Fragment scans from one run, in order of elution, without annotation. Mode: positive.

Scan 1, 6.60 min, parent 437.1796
peak  mz  INTENSITY
1  299.127  9
2  317.138  8
3  327.122  9
4  341.138  9
5  345.133  8
6  359.149  12
7  377.159  9
8  405.154  9
9  419.168  8
10  437.182  100

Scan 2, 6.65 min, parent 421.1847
peak  mz  INTENSITY
1  283.134  11
2  301.145  10
3  315.161  10
4  329.140  13
5  343.156  17
6  361.130  10
7  361.163  12
8  389.158  12
9  403.173  14
10  421.190  100

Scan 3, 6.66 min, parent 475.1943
peak  mz  INTENSITY
1  341.139  3
2  351.160  3
3  369.169  4
4  383.148  3
5  397.164  4
6  415.171  4
7  431.207  4
8  443.174  6
9  457.178  5
10  475.200  100

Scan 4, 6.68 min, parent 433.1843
peak  mz  INTENSITY
1  295.133  7
2  313.143  6
3  327.159  7
4  341.138  8
5  355.154  11
6  373.166  11
7  387.179  8
8  401.158  9
9  415.172  8
10  433.188  100

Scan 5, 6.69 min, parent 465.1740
peak  mz  INTENSITY
1  285.110  4
2  299.126  4
3  327.122  4
4  355.150  4
5  387.142  4
6  405.149  5
7  421.183  5
8  433.142  7
9  447.154  4
10  465.169  100

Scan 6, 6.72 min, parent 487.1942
peak  mz  INTENSITY
1  311.163  4
2  349.142  5
3  381.132  5
4  409.160  5
5  441.232  5
6  443.205  4
7  455.166  5
8  469.176  7
9  469.234  5
10  487.196  100

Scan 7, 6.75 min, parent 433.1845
peak  mz  INTENSITY
1  313.143  7
2  327.159  7
3  341.142  5
4  355.154  7
5  355.190  6
6  373.165  10
7  387.181  6
8  401.160  9
9  415.172  9
10  433.188  100

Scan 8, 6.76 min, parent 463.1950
peak  mz  INTENSITY
1  325.144  100
2  329.139  72
3  339.160  68
4  353.139  70
5  367.154  69
6  371.151  63
7  385.166  77
8  403.176  72
9  431.172  100
10  445.181  77

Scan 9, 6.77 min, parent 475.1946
peak  mz  INTENSITY
1  337.143  4
2  351.159  4
3  355.155  4
4  369.168  4
5  383.150  3
6  415.174  4
7  443.174  6
8  457.189  4
9  457.232  4
10  475.199  100

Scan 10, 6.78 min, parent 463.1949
peak  mz  INTENSITY
1  325.142  98
2  343.152  66
3  357.170  76
4  367.153  78
5  385.162  94
6  403.178  84
7  419.158  62
8  419.212  63
9  431.171  91
10  445.183  100

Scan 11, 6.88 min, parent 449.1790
peak  mz  INTENSITY
1  297.112  4
2  329.139  5
3  343.154  5
4  353.173  4
5  357.135  4
6  357.167  4
7  371.150  6
8  389.161  6
9  417.151  7
10  449.179  100

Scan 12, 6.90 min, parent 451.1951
peak  mz  INTENSITY
1  313.143  83
2  327.158  79
3  331.152  75
4  341.137  81
5  345.134  65
6  355.153  69
7  359.148  75
8  373.164  94
9  419.172  100
10  433.186  74

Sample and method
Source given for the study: environmental samples
Mass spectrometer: Q Exactive
Run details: setting: California Current Ecosystem, deep water (>500 m); material: deep seawater dissolved organic matter
Study: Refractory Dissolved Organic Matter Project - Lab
